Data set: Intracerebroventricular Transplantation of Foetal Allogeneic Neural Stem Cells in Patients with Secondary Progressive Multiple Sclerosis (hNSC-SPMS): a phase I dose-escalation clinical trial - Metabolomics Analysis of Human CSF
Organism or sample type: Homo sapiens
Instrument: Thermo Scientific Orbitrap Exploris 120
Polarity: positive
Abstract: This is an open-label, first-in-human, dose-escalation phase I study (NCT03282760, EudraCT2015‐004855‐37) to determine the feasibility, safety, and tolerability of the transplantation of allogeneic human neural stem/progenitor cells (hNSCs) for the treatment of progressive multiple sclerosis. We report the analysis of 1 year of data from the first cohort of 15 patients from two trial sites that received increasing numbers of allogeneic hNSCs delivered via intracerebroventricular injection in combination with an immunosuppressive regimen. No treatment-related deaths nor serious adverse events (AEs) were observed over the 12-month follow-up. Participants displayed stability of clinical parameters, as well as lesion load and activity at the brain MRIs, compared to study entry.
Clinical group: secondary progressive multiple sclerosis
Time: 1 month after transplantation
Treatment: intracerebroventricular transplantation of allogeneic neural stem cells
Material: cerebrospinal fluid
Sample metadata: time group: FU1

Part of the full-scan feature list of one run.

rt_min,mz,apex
1.13,90.5074,3.4e5
1.13,217.9567,1.1e5
1.13,250.0506,5.5e4
1.13,189.9617,4.9e4
1.13,176.0318,4.8e4
1.13,232.9801,4.6e5
1.13,119.0293,6.4e4
1.14,90.5070,3.8e5
1.14,205.0971,4.6e4
1.14,480.1574,9.1e4
1.15,466.1277,5.0e4
1.15,181.9957,4.9e4
1.16,116.0528,2.1e5
1.16,98.0162,7.7e4
1.16,297.0825,3.8e5
1.16,81.5206,3.1e5
1.16,629.1956,8.6e4
1.16,87.5055,5.1e4
1.17,101.0118,7.0e4
1.17,110.5417,5.1e4
1.18,107.0199,1.5e5
1.18,555.1764,8.4e4
1.18,101.0599,7.2e4
1.18,284.2665,7.9e4
1.19,241.2162,6.3e4
1.20,119.0294,7.9e4
1.20,225.0604,8.6e4
1.20,99.5145,8.2e4
1.21,234.9471,1.4e5
1.21,259.8943,4.8e4
1.21,144.9822,6.7e5
1.21,119.0294,8.7e4
1.21,91.0277,5.6e4
1.21,96.9610,5.1e4
1.22,70.0125,1.4e5
1.22,171.1014,4.7e4
1.23,281.2475,1.5e5
1.23,143.0396,9.1e4
1.24,90.5071,3.9e5
1.24,112.5194,4.8e4
1.24,87.5057,4.8e4
1.24,157.1223,4.6e4
1.26,90.5071,3.9e5
1.26,175.0900,7.9e4
1.26,98.0162,7.7e4
1.26,119.0294,8.9e4
1.27,369.3516,9.5e4
1.27,101.0118,6.6e4
1.28,113.0295,5.2e4
1.28,111.5302,5.1e4
1.28,99.0443,1.1e5
1.28,119.0294,8.4e4
1.28,112.5195,4.9e4
1.29,68.9935,4.9e5
1.29,129.9790,6.3e4
1.29,359.3157,3.7e5
1.30,158.0029,4.3e5
1.30,669.1754,4.9e4
1.30,110.5417,4.6e4
1.30,117.0548,1.1e5
1.30,116.5243,4.7e4
1.30,87.5056,5.7e4
1.30,296.0379,5.6e4
1.30,101.0199,5.3e4
1.30,125.5356,4.9e4
1.31,167.9985,8.6e4
1.31,176.0134,8.6e4
1.31,225.1849,4.8e4
1.31,367.1500,9.2e4
1.31,181.9958,4.8e4
1.32,119.0294,9.2e4
1.32,88.0232,4.6e4
1.33,77.0011,6.3e4
1.33,167.0128,4.7e4
1.33,90.5071,3.5e5
1.33,256.2352,6.3e4
1.33,69.0698,5.5e4
1.34,112.5196,5.4e4
1.34,299.0618,1.0e5
1.35,105.0164,5.1e4
1.36,101.0600,8.0e4
1.36,234.9566,4.8e4
1.37,87.5053,5.8e4
1.37,185.9833,4.8e4
1.37,119.0295,1.0e5
1.37,262.0921,6.3e4
1.37,109.1014,5.5e4
1.38,68.9935,4.4e5
1.38,99.5142,9.8e4
1.38,170.4880,4.9e4
1.39,84.0809,1.1e5
1.39,112.5193,5.0e4
1.39,121.0649,3.9e5
1.39,68.9935,3.9e5
1.39,87.5057,6.4e4
1.40,90.5071,3.6e5
1.40,183.9856,8.5e4
1.40,160.9643,1.0e5
1.40,160.9696,5.4e4
1.41,79.0179,2.2e5
